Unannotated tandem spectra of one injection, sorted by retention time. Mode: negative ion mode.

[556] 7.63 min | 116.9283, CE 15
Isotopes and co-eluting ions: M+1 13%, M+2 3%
[
84.933   14.82
99.927   89.79
116.928   100.00
]

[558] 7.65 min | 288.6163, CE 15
[
93.033   12.82
96.960   100.00
100.932   14.53
106.981   12.82
124.006   32.47
155.951   12.82
221.146   12.82
225.832   26.49
231.179   26.49
242.942   11.96
246.825   21.36
271.809   20.51
285.198   38.45
]

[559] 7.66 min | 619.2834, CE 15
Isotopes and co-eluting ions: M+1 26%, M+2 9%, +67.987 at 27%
[
101.001   36.84
102.933   34.20
112.984   25.00
116.928   30.27
117.160   33.84
127.040   26.22
140.949   27.64
152.931   22.36
194.927   19.74
196.870   31.57
247.021   21.06
291.190   23.68
310.709   27.64
314.048   63.13
333.124   19.74
353.149   25.00
373.263   25.00
397.219   19.74
411.226   21.06
426.221   26.32
435.756   21.06
469.269   18.42
472.791   100.00
527.095   21.06
551.300   34.20
555.651   26.32
560.297   32.89
]

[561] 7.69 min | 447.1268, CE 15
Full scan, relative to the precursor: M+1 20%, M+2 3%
[
87.009   3.70
99.009   4.57
150.003   4.57
152.992   4.13
162.967   9.78
164.212   7.83
179.010   6.09
179.859   3.92
196.901   4.57
209.192   7.18
233.080   3.70
235.130   4.79
235.168   11.96
243.881   5.44
253.117   6.09
265.829   12.18
268.321   4.13
271.224   9.78
272.230   11.31
311.162   3.92
311.824   6.52
315.231   5.87
327.389   4.57
356.796   3.70
382.274   4.13
403.294   3.70
431.100   3.92
447.126   100.00
]

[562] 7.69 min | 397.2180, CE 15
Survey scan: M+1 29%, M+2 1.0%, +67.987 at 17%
[
102.933   28.37
104.928   11.49
127.113   26.34
150.933   20.95
155.106   14.18
158.096   16.89
176.929   10.14
199.875   19.59
203.064   9.46
216.836   11.48
221.153   100.00
249.987   20.95
261.834   12.16
271.121   12.84
283.091   18.24
303.010   16.21
303.962   19.59
306.965   10.81
337.198   9.46
339.162   14.87
353.262   9.46
367.871   12.84
372.228   18.24
376.816   26.34
397.219   71.44
]

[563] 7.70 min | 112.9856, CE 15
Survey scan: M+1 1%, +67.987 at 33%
[
97.932   100.00
99.925   57.13
100.069   74.27
]

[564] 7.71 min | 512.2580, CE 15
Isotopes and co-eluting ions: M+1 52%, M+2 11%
[
96.961   11.79
100.935   8.57
152.909   11.79
154.943   10.36
174.955   12.14
194.900   15.71
196.869   12.85
245.114   9.64
273.220   7.86
325.182   8.93
358.092   11.43
362.845   12.50
367.236   9.28
378.084   8.22
379.204   8.93
386.302   12.50
390.313   10.36
391.751   11.43
409.762   9.28
432.305   100.00
433.299   8.13
433.309   12.83
446.287   18.93
467.254   8.22
470.095   13.93
481.262   10.00
497.364   9.28
512.261   47.39
]

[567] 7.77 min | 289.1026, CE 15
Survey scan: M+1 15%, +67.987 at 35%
[
96.959   100.00
106.980   11.65
124.013   33.57
137.096   15.76
145.963   22.61
150.102   15.76
173.024   20.54
174.098   19.86
179.144   17.81
196.052   17.13
223.171   17.81
234.113   28.76
274.062   27.39
284.807   13.01
286.891   22.61
]

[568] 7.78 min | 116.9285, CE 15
[
99.923   17.31
99.927   100.00
105.828   23.17
]

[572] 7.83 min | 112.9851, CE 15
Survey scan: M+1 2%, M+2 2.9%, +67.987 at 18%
[
97.931   25.27
99.926   100.00
100.119   31.69
111.085   16.48
]

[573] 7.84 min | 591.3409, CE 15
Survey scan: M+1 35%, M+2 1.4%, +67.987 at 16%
[
132.908   100.00
192.145   39.48
199.942   36.84
235.168   52.64
239.787   71.04
268.197   44.73
319.269   39.48
332.663   86.87
411.788   42.11
455.145   42.11
457.277   81.59
499.131   39.48
572.404   71.04
573.186   39.48
575.196   39.48
591.339   36.84
]

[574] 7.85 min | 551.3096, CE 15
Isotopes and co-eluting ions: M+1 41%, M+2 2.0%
[
112.028   100.00
113.026   44.44
144.927   41.67
150.919   66.67
226.046   44.44
341.287   61.11
343.153   41.67
348.820   77.78
406.723   61.11
417.227   52.78
440.116   52.78
452.688   41.67
488.299   41.67
507.247   66.67
551.307   46.79
]

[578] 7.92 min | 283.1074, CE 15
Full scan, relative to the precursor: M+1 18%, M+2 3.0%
[
149.907   10.97
183.140   6.75
209.057   7.59
215.163   9.70
218.027   8.01
251.040   10.11
251.049   42.21
253.053   7.59
267.070   22.13
267.078   38.21
268.079   11.05
268.088   20.24
269.078   8.44
283.106   100.00
]

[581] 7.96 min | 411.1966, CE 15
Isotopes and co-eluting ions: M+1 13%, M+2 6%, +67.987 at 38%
[
71.014   4.88
85.030   13.82
87.007   4.21
95.016   8.26
113.023   5.30
113.027   5.46
129.017   5.22
206.897   6.63
235.168   100.00
236.172   17.26
]

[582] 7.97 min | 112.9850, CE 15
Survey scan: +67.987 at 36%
[
97.928   23.88
99.926   100.00
]

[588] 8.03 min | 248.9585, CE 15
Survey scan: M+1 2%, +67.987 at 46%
[
116.929   47.51
182.027   54.98
189.087   47.51
191.070   64.99
208.866   100.00
]

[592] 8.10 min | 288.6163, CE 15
[
96.958   51.37
175.077   64.84
175.994   100.00
187.099   72.95
245.815   45.95
]

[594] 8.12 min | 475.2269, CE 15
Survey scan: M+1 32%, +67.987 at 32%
[
71.015   86.43
102.949   32.20
116.927   23.73
138.913   30.52
146.940   37.28
150.913   33.89
206.161   50.83
274.879   33.89
303.195   45.75
313.130   37.28
313.809   28.81
329.255   50.83
339.203   77.98
342.177   50.83
362.812   25.42
408.171   27.12
411.236   52.54
423.270   33.89
432.305   37.28
457.276   100.00
]

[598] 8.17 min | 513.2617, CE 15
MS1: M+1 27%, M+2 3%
[
96.958   6.35
100.933   16.53
136.895   5.40
154.905   9.35
175.025   5.76
182.878   6.84
212.002   6.12
247.864   7.92
256.095   8.99
265.827   5.76
267.949   11.15
271.187   8.28
276.886   5.04
286.063   13.31
312.133   7.20
327.162   5.40
331.850   7.56
339.255   9.35
395.189   5.40
406.673   5.40
447.232   100.00
]

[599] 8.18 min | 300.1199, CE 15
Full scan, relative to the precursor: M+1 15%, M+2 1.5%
[
176.087   83.30
195.444   100.00
]

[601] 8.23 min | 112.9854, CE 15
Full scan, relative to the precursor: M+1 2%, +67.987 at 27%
[
99.925   100.00
]

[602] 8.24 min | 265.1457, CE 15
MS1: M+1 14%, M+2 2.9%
[
78.958   24.10
79.957   20.48
96.961   100.00
169.157   30.13
176.829   28.91
199.168   32.52
210.091   24.10
225.126   19.27
237.029   21.69
251.047   21.69
253.053   26.51
265.146   64.16
]

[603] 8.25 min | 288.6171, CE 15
[
79.958   77.39
96.960   59.21
100.932   100.00
146.104   68.32
]

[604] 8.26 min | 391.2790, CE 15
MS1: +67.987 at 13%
[
101.953   30.00
102.948   14.47
114.950   17.15
119.049   9.64
141.940   12.33
152.915   19.82
167.881   8.04
214.856   9.11
221.113   15.54
266.982   8.58
289.151   9.64
305.175   9.11
311.170   9.64
325.182   100.00
325.198   35.99
326.182   10.72
348.754   11.79
372.224   10.18
]

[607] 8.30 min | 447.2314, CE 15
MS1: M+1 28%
[
118.927   64.70
125.023   46.53
225.186   70.61
232.824   52.93
241.904   50.98
243.198   45.09
246.808   31.37
260.176   49.02
263.158   43.14
311.164   45.09
318.840   35.30
355.805   100.00
369.953   49.02
403.315   54.88
429.230   31.37
447.228   96.09
]

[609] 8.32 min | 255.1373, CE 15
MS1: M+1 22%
[
99.926   46.95
116.928   75.49
146.938   100.00
149.096   44.90
161.026   61.23
167.856   38.77
]

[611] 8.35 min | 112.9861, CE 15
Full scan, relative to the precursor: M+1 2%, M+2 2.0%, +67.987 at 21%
[
56.624   79.98
99.925   100.00
]

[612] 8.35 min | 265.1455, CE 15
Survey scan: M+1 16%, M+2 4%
[
96.959   28.30
135.044   35.38
149.057   33.60
187.039   51.28
265.146   100.00
]

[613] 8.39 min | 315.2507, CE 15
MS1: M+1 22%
[
112.983   32.10
135.041   19.75
164.070   23.46
179.034   100.00
186.873   18.52
200.878   38.16
211.043   69.14
229.056   19.75
274.784   29.64
297.245   24.69
311.060   34.57
]

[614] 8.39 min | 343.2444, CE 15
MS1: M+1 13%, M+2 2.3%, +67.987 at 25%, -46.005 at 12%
[
102.947   51.81
126.942   100.00
138.911   55.37
207.894   41.06
234.842   94.63
275.128   37.50
297.247   37.50
315.249   72.31
315.261   62.21
316.249   33.94
]

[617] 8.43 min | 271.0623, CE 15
[
101.928   51.37
160.888   59.47
179.142   64.84
193.046   48.66
208.866   100.00
209.192   40.55
215.036   45.95
]

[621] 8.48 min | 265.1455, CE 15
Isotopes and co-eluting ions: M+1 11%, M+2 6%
[
96.960   24.88
99.960   39.80
100.935   82.95
139.087   47.99
185.033   31.53
223.170   44.80
228.832   34.86
248.833   23.24
265.147   100.00
]

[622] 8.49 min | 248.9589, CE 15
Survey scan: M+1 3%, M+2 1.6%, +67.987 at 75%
[
101.943   100.00
]

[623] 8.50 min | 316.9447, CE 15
[
136.877   45.95
180.921   40.55
199.848   94.58
241.051   100.00
251.127   54.05
272.787   86.47
]

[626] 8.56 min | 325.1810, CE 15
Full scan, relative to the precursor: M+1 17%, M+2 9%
[
102.932   4.05
119.049   9.05
120.051   7.32
149.182   4.43
157.994   4.43
183.011   96.92
197.027   4.23
211.046   5.97
257.076   4.24
261.072   4.62
261.222   4.24
267.057   4.05
325.181   100.00
]

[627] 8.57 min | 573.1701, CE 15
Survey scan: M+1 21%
[
136.892   39.53
242.981   32.57
269.840   41.87
283.222   37.21
300.808   95.36
316.288   32.57
319.999   81.40
337.017   53.47
345.967   93.02
354.769   51.17
402.763   60.45
420.720   37.21
479.194   37.21
481.195   58.15
573.168   100.00
]

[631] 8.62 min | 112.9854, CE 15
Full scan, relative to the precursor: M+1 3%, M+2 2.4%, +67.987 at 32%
[
99.926   100.00
]

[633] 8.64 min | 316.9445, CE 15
[
65.000   31.81
199.851   86.38
213.129   100.00
219.983   34.08
272.047   59.08
]

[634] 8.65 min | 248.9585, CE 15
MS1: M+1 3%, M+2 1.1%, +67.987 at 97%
[
99.926   62.94
180.032   100.00
]

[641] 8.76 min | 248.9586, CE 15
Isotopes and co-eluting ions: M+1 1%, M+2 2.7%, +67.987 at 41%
[
95.952   40.11
100.925   44.12
112.985   100.00
115.077   39.58
127.052   80.22
170.940   46.12
]

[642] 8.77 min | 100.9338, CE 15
[
99.925   100.00
100.934   33.33
]

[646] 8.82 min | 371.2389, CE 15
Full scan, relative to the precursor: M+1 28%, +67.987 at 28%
[
97.113   22.41
116.964   19.20
171.100   60.84
176.978   19.20
179.991   49.10
220.869   17.08
221.080   21.34
238.832   39.48
274.094   18.14
286.093   20.28
294.789   17.08
297.240   80.03
299.150   20.28
315.238   56.05
315.251   100.00
315.866   20.28
316.255   46.95
327.189   57.62
327.227   34.16
]

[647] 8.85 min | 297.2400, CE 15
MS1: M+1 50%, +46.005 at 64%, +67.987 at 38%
[
116.927   94.34
132.907   62.26
164.958   28.30
170.003   45.29
185.116   100.00
186.932   35.84
212.069   79.25
216.044   69.82
229.937   35.84
239.165   41.50
241.180   62.26
279.234   92.43
297.240   62.26
]

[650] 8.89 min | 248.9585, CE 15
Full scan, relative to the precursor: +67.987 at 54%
[
112.987   42.43
135.010   54.54
159.889   95.61
159.896   54.64
160.899   100.00
]

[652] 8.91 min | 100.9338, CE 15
[
77.799   100.00
]

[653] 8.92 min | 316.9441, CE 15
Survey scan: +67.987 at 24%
[
99.928   26.42
112.970   26.42
112.985   100.00
116.928   41.50
185.069   73.58
226.871   43.41
298.828   39.62
]

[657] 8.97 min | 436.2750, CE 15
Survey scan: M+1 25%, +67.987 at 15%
[
140.014   14.54
147.056   26.73
186.877   12.93
195.855   34.47
196.035   12.07
215.844   12.93
217.835   19.82
239.239   37.94
329.763   29.32
331.296   41.38
348.260   15.52
362.157   13.79
369.258   12.93
375.296   12.93
376.098   12.93
376.225   16.38
377.245   19.82
409.428   20.69
432.909   12.93
436.278   100.00
]

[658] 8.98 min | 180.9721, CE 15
[
116.925   73.68
135.573   89.45
137.024   100.00
147.900   93.31
]

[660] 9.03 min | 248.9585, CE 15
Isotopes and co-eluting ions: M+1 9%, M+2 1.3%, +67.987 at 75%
[
159.893   100.00
178.928   45.46
220.143   34.08
226.068   43.19
]

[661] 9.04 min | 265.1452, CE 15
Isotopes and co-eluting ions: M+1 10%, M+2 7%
[
96.962   41.19
99.081   15.95
158.869   27.91
164.037   100.00
196.866   15.15
202.807   21.53
265.145   85.35
]

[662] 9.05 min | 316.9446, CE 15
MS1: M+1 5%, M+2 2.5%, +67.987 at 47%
[
99.926   100.00
112.983   48.65
112.989   70.27
116.929   40.54
151.066   43.23
226.026   43.23
271.223   94.62
]

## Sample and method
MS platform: Waters SYNAPT G2-S
